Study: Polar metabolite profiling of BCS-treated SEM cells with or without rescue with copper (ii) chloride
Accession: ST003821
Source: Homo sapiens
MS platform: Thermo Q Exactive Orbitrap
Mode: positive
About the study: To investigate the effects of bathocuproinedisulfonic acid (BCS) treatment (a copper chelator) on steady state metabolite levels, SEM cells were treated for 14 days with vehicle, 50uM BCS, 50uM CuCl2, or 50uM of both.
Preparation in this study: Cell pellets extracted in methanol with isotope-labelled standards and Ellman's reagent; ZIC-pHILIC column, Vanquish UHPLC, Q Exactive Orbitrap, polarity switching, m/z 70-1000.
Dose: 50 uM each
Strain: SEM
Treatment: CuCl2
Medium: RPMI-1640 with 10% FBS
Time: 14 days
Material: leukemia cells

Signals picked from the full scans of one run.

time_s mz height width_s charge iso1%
1109 834.281 3.9e5 9 2 83
1109 426.867 3.6e5 20 - -
1109 549.869 3.4e5 16 - -
1109 981.733 3.2e5 7 - -
1109 359.895 3.0e5 23 - -
1109 72.758 2.8e5 22 - -
1109 759.313 2.7e5 15 - -
1109 976.658 2.6e5 12 - -
1109 656.828 2.6e5 20 - -
1109 213.146 2.6e5 22 - -
1109 582.337 2.5e5 23 2 89
1109 686.824 2.4e5 20 - -
1109 331.001 2.4e5 366 - -
1109 253.931 1.9e5 25 - -
1109 425.286 1.8e5 23 - -
1109 79.021 1.7e5 255 - -
1109 208.933 1.5e5 20 - -
1109 193.143 1.4e5 613 - -
1109 304.247 1.4e5 494 - -
1109 82.089 1.2e5 9 - -
1111 234.905 7.6e5 23 - -
1111 793.759 4.9e5 19 - -
1111 823.291 4.0e5 20 - -
1111 613.334 3.8e5 7 - -
1111 885.789 3.6e5 18 - -
1111 340.859 3.4e5 23 - -
1111 781.297 3.3e5 19 2 94
1111 84.963 3.1e5 19 - -
1111 168.938 3.1e5 29 - -
1111 455.863 3.0e5 22 - -
1111 504.849 2.7e5 20 - -
1111 635.317 2.7e5 13 - -
1111 186.957 2.6e5 20 - -
1111 624.326 2.6e5 20 2 91
1111 173.078 2.4e5 32 - -
1111 292.876 2.1e5 25 - -
1111 298.921 1.7e5 28 - -
1111 418.960 1.6e5 12 - -
1111 250.177 1.5e5 18 - -
1111 100.751 1.5e5 9 - -
1111 112.112 1.5e5 16 - -
1111 252.025 1.3e5 19 - -
1112 464.856 7.5e5 23 - -
1112 169.949 7.1e5 25 - -
1112 771.776 6.7e5 19 - -
1112 932.700 6.3e5 19 - -
1112 393.862 6.3e5 20 - -
1112 897.750 5.6e5 19 - -
1112 854.287 4.8e5 12 - -
1112 655.327 4.8e5 13 - -
1112 939.745 4.6e5 17 - -
1112 908.741 3.9e5 22 - -
1112 700.761 3.7e5 10 - -
1112 129.667 3.6e5 26 - -
1112 82.026 3.6e5 28 - -
1112 705.833 3.5e5 19 - -
1112 761.286 3.5e5 10 2 82
1112 509.348 3.2e5 15 - -
1112 848.711 3.2e5 18 - -
1112 644.336 3.2e5 15 2 62
1112 517.864 2.9e5 13 - -
1112 606.293 2.9e5 20 - -
1112 663.844 2.5e5 16 - -
1112 814.271 2.4e5 12 - -
1112 972.714 2.4e5 18 - -
1112 551.340 2.3e5 16 - -
1112 846.739 2.3e5 19 - -
1112 75.200 2.3e5 19 - -
1112 571.346 2.3e5 19 - -
1112 773.749 2.2e5 20 - -
1112 899.725 2.1e5 20 - -
1112 930.727 2.0e5 10 - -
1112 215.125 1.9e5 25 - -
1112 171.099 1.8e5 22 - -
1112 77.642 1.7e5 10 - -
1112 273.167 1.7e5 13 - -
1112 91.420 1.5e5 15 - -
1112 75.199 1.4e5 20 - -
1112 185.115 1.2e5 10 - -
1112 86.974 1.2e5 16 - -
1112 254.932 1.0e5 13 - -
1114 488.839 8.0e5 22 - -
1114 477.845 7.5e5 16 - -
1114 583.808 7.2e5 19 - -
1114 625.784 7.0e5 18 - -
1114 751.766 6.1e5 10 - -
1114 157.083 5.3e5 29 - -
1114 740.780 5.3e5 19 - -
1114 870.695 5.2e5 16 - -
1114 866.718 5.0e5 20 - -
1114 979.761 4.8e5 12 - -
1114 666.319 4.6e5 16 - -
1114 697.316 4.2e5 20 - -
1114 888.734 3.9e5 15 1 39
1114 128.245 3.8e5 26 - -
1114 812.299 3.5e5 13 2 67
1114 572.818 3.4e5 16 - -
1114 404.885 3.4e5 23 - -
1114 835.753 3.3e5 16 - -
1114 316.919 3.3e5 25 - -
1114 442.899 3.2e5 19 - -
1114 837.719 3.0e5 20 - -
1114 792.288 2.6e5 20 2 78
1114 356.912 2.3e5 20 - -
1114 949.259 2.1e5 25 - -
1114 646.309 2.1e5 15 - -
1114 550.870 2.1e5 20 - -
1114 70.315 2.0e5 20 - -
1114 70.753 2.0e5 12 - -
1114 248.931 1.9e5 15 - -
1114 360.896 1.9e5 12 - -
1114 467.342 1.8e5 19 - -
1114 100.752 1.7e5 9 - -
1114 317.915 1.6e5 19 - -
1114 76.202 1.3e5 10 - -
1114 309.203 1.2e5 18 - -
1114 308.884 1.2e5 15 - -
1114 89.416 1.0e5 9 - -
1114 70.314 1.0e5 20 - -
1115 813.770 7.1e5 18 - -
1115 954.677 7.1e5 18 - -
1115 590.854 6.9e5 18 - -
1115 866.749 6.0e5 17 - -
1115 709.778 5.7e5 18 - -
1115 910.717 5.6e5 17 - -
1115 292.920 4.7e5 16 - -
1115 413.264 4.4e5 25 - -
1115 572.803 4.3e5 22 - -
1115 970.739 4.2e5 19 - -
1115 170.950 4.1e5 25 - -
1115 877.740 3.9e5 19 - -
1115 562.327 3.5e5 10 - -
1115 876.269 3.2e5 16 2 60
1115 750.296 3.0e5 16 2 94
1115 593.329 3.0e5 19 - -
1115 941.711 2.9e5 19 - -
1115 719.298 2.9e5 13 2 88
1115 106.971 2.7e5 25 - -
1115 795.733 2.7e5 10 - -
1115 784.736 2.6e5 13 - -
1115 907.271 2.6e5 22 - -
1115 438.878 2.5e5 23 - -
1115 890.705 2.4e5 19 - -
1115 921.707 2.3e5 19 - -
1115 422.883 2.2e5 17 - -
1115 929.255 2.1e5 20 - -
1115 163.133 2.0e5 609 - -
1115 342.895 1.8e5 12 - -
1115 484.842 1.6e5 29 - -
1115 88.978 1.5e5 18 - -
1115 105.042 1.5e5 16 - -
1115 885.288 1.5e5 17 - -
1115 80.085 1.3e5 7 - -
1115 73.979 1.1e5 13 - -
1117 487.841 7.6e5 23 - -
1117 413.858 7.2e5 20 - -
1117 762.757 6.3e5 6 - -
1117 770.305 4.3e5 19 - -
1117 678.774 4.1e5 18 - -
1117 865.277 4.0e5 12 2 54
1117 447.346 3.8e5 18 - -
1117 675.332 3.7e5 19 - -
1117 553.312 3.6e5 18 - -
1117 677.306 3.6e5 22 - -
1117 862.803 3.6e5 19 - -
1117 946.785 3.5e5 15 - -
1117 815.742 3.4e5 16 - -
1117 602.347 3.1e5 19 - -
1117 526.831 3.0e5 22 - -
1117 708.308 2.9e5 19 2 117
1117 689.768 2.5e5 23 - -
1117 372.906 2.5e5 20 - -
1117 822.738 2.2e5 17 - -
1117 266.943 2.0e5 22 - -
1117 82.089 1.9e5 10 - -
1117 529.358 1.9e5 12 - -
1117 149.117 1.6e5 66 - -
1117 128.930 1.5e5 12 - -
1118 842.794 7.9e5 20 - -
1118 655.828 7.2e5 20 - -
1118 128.944 6.4e5 9 - -
1118 128.963 5.4e5 26 - -
1118 699.790 4.8e5 18 1 44
1118 686.324 4.8e5 16 - -
1118 824.761 4.7e5 19 - -
1118 926.782 4.6e5 20 - -
1118 104.008 4.4e5 18 - -
1118 625.798 4.1e5 19 - -
1118 332.915 3.3e5 20 - -
1118 621.851 3.1e5 19 - -
1118 896.280 2.5e5 25 2 151
1118 604.320 2.3e5 13 - -
1118 919.735 2.0e5 31 - -
1118 803.279 1.9e5 18 - -
1118 209.972 1.8e5 7 - -
1118 163.075 1.7e5 84 - -
1120 234.077 8.0e5 38 - -
1120 234.908 7.5e5 23 - -
1120 274.898 6.6e5 23 - -
1120 403.884 6.0e5 23 - -
1120 212.033 5.6e5 29 - -
1120 717.326 3.8e5 18 2 120
1120 721.773 3.0e5 22 - -
1120 666.819 2.7e5 18 - -
1120 718.827 1.9e5 20 - -
1120 633.344 1.7e5 12 - -
1120 358.880 1.4e5 28 - -
1121 823.791 3.9e5 23 - -
1121 128.938 3.2e5 17 - -
1121 711.751 3.0e5 25 - -
1121 128.246 2.4e5 15 - -
1121 250.949 2.4e5 28 - -
1121 169.980 2.2e5 10 - -
1121 960.252 1.9e5 13 - -
1121 249.965 1.9e5 16 - -
1121 312.907 1.6e5 16 - -
1123 128.946 6.6e5 29 - -
1123 739.308 3.2e5 23 - -
1123 128.971 2.8e5 22 - -
1123 302.904 2.6e5 23 - -
1123 378.878 2.2e5 32 - -
1123 251.047 1.8e5 81 - -
1123 441.296 1.4e5 12 - -
1123 150.128 1.3e5 16 - -
1123 371.314 1.1e5 79 - -
1124 292.908 2.2e5 32 - -
1124 398.871 1.3e5 10 - -
1124 89.060 1.1e5 78 - -
1125 107.070 1.4e5 36 - -
1125 352.899 1.2e5 16 - -
1125 112.112 1.0e5 58 - -
1125 80.049 9.1e4 15 - -
1125 73.196 9.1e4 6 - -
1127 286.928 4.1e5 37 - -
1127 186.944 2.3e5 19 - -
1127 102.055 1.2e5 15 - -
1127 175.090 1.1e5 81 - -
1127 203.223 8.4e4 70 - -
1127 209.154 6.4e4 21 - -
1128 484.894 2.8e5 40 - -
1128 415.008 1.1e5 75 - -
1128 177.055 9.6e4 75 - -
1128 130.159 9.2e4 76 - -
1128 86.060 8.1e4 76 - -
1128 233.175 8.1e4 76 - -
1128 237.169 7.9e4 76 - -
1128 228.232 7.6e4 75 - -
1128 252.997 7.4e4 73 - -
1128 156.102 6.5e4 73 - -
1130 206.943 1.5e5 15 - -
1130 151.112 1.2e5 75 - -
1130 177.160 1.0e5 76 - -
1130 100.076 9.5e4 73 - -
1130 102.091 8.9e4 24 - -
1130 183.102 8.5e4 72 - -
1130 434.333 7.6e4 72 - -
1130 120.972 7.3e4 10 - -
1131 180.964 6.1e5 25 - -
1131 89.107 4.4e5 27 - -
1131 280.136 2.0e5 81 - -
1131 155.107 1.3e5 81 - -
1131 141.091 9.5e4 75 - -
1133 128.949 7.3e5 6 - -
1133 140.971 6.7e5 27 - -
1133 378.903 1.2e5 12 - -
1133 123.055 9.7e4 72 - -
1133 452.320 9.1e4 73 - -
1133 239.128 7.1e4 73 - -
1133 421.321 6.1e4 69 - -
1134 136.112 1.3e5 79 - -
1134 143.107 1.1e5 72 - -
1134 416.000 6.9e4 72 - -
1134 266.172 6.8e4 9 - -
1134 121.028 6.7e4 61 - -
1136 137.096 6.6e4 32 - -
1136 116.071 6.3e4 69 - -
1136 198.113 6.2e4 66 - -
1137 199.169 1.9e5 516 - -
1137 608.776 1.1e5 8 - -
1137 746.794 9.1e4 6 - -
1137 117.091 8.9e4 76 - -
1137 218.949 8.9e4 16 - -
1137 120.056 8.6e4 73 - -
1137 136.105 5.9e4 66 - -
1139 462.819 4.2e5 9 - -
1139 502.812 2.2e5 11 - -
1139 568.782 2.2e5 9 - -
1139 440.837 1.5e5 9 - -
1139 630.780 1.3e5 9 - -
1139 714.762 1.2e5 6 - -
1139 524.819 1.2e5 8 - -
1139 608.802 1.1e5 6 - -
1139 692.778 1.1e5 8 - -
1139 670.800 1.0e5 9 - -
1139 546.803 1.0e5 9 - -
1139 674.742 1.0e5 8 - -
1139 312.891 1.0e5 11 - -
1139 502.838 1.0e5 8 - -
1139 292.882 9.4e4 9 - -
1139 648.818 8.9e4 8 - -
1139 652.765 8.8e4 8 - -
1139 480.855 8.5e4 8 - -
1139 462.146 8.3e4 73 - -
1139 144.921 7.6e4 6 - -
1139 586.819 7.4e4 11 - -
1139 330.876 7.2e4 9 - -
1139 838.757 7.1e4 6 - -
1139 542.857 6.8e4 8 - -
1139 436.839 6.6e4 6 - -
1139 396.872 6.3e4 8 - -
1139 798.743 6.1e4 6 - -
1140 356.855 7.7e5 12 - -
1140 396.847 6.6e5 9 - -
1140 334.873 2.3e5 12 - -
1140 418.855 1.8e5 11 - -
1140 268.902 1.6e5 11 - -
1140 224.912 1.5e5 12 - -
1140 252.890 1.3e5 11 - -
1140 84.911 7.6e4 15 - -
1140 186.918 7.0e4 11 - -
1140 228.910 6.7e4 9 - -
1142 372.828 4.3e5 8 - -
1142 412.821 3.3e5 8 - -
1142 478.793 2.3e5 9 - -
1142 584.756 1.4e5 8 - -
1142 518.786 1.2e5 8 - -
1142 600.731 1.0e5 6 - -
1142 139.112 1.0e5 76 - -
1142 686.771 8.1e4 6 - -
1143 494.768 2.0e5 8 - -
1143 350.847 1.5e5 9 - -
1143 196.938 1.1e5 12 - -
1143 308.855 1.0e5 8 - -
1143 456.812 8.8e4 6 - -
1143 616.702 8.6e4 6 - -
1143 144.922 7.6e4 11 - -
1143 496.830 7.2e4 6 - -
1143 144.933 6.6e4 11 - -
1143 374.826 6.0e4 6 - -
1145 388.803 3.2e5 9 - -
1145 428.795 2.3e5 8 - -
1145 510.741 1.7e5 8 - -
1145 268.864 1.7e5 12 - -
1145 80.954 1.6e5 23 - -
1145 324.829 1.3e5 11 - -
1145 156.945 1.1e5 23 - -
1145 472.785 9.1e4 6 - -
1145 450.803 8.2e4 8 - -
1145 328.865 6.8e4 8 - -
1145 632.677 6.6e4 9 - -
1145 390.800 6.3e4 6 - -
1145 284.876 6.1e4 9 - -
1145 512.804 6.1e4 8 - -
1146 200.894 7.5e5 12 - -
1146 322.831 7.0e5 11 - -
1146 444.769 1.8e5 9 - -
1146 526.716 1.5e5 9 - -
1146 366.820 1.4e5 11 - -
1146 202.892 1.0e5 14 - -
1146 488.760 9.3e4 8 - -
1146 528.778 8.4e4 9 - -
1146 466.777 8.4e4 11 - -
1146 650.713 6.4e4 6 - -
1146 406.774 6.0e4 14 - -
1148 404.776 2.8e5 11 - -
1148 284.837 2.5e5 17 - -
1148 504.734 1.0e5 11 - -
1148 628.730 9.8e4 8 - -
1148 606.752 9.0e4 29 - -
1148 344.839 8.6e4 12 - -
1148 590.777 8.2e4 9 - -
1148 566.732 7.9e4 9 - -
1148 444.795 7.8e4 18 - -
1148 212.912 7.0e4 37 - -
1148 244.883 6.5e4 12 - -
1148 750.664 6.5e4 8 - -
1150 338.805 5.7e5 14 - -
1150 420.750 2.5e5 29 - -
1150 382.794 2.1e5 18 - -
1150 340.803 1.5e5 18 - -
1150 460.744 1.3e5 12 - -
1150 542.691 1.2e5 11 - -
1150 544.753 1.0e5 31 - -
1150 422.748 8.5e4 18 - -
1150 666.688 8.1e4 9 - -
1150 766.639 7.8e4 9 - -
1150 176.866 7.2e4 20 - -
1150 728.686 6.8e4 9 - -
1150 164.898 6.5e4 18 - -
1150 462.742 6.4e4 8 - -
1151 476.717 1.1e5 28 - -
1151 582.706 1.0e5 17 - -
1151 558.661 9.8e4 28 - -
1151 744.661 9.3e4 26 - -
1151 782.614 8.8e4 28 - -
1151 682.657 8.5e4 26 - -
1151 520.709 8.5e4 29 - -
1151 160.894 8.3e4 23 - -
1151 219.174 7.4e4 73 - -
1151 238.891 6.8e4 26 - -
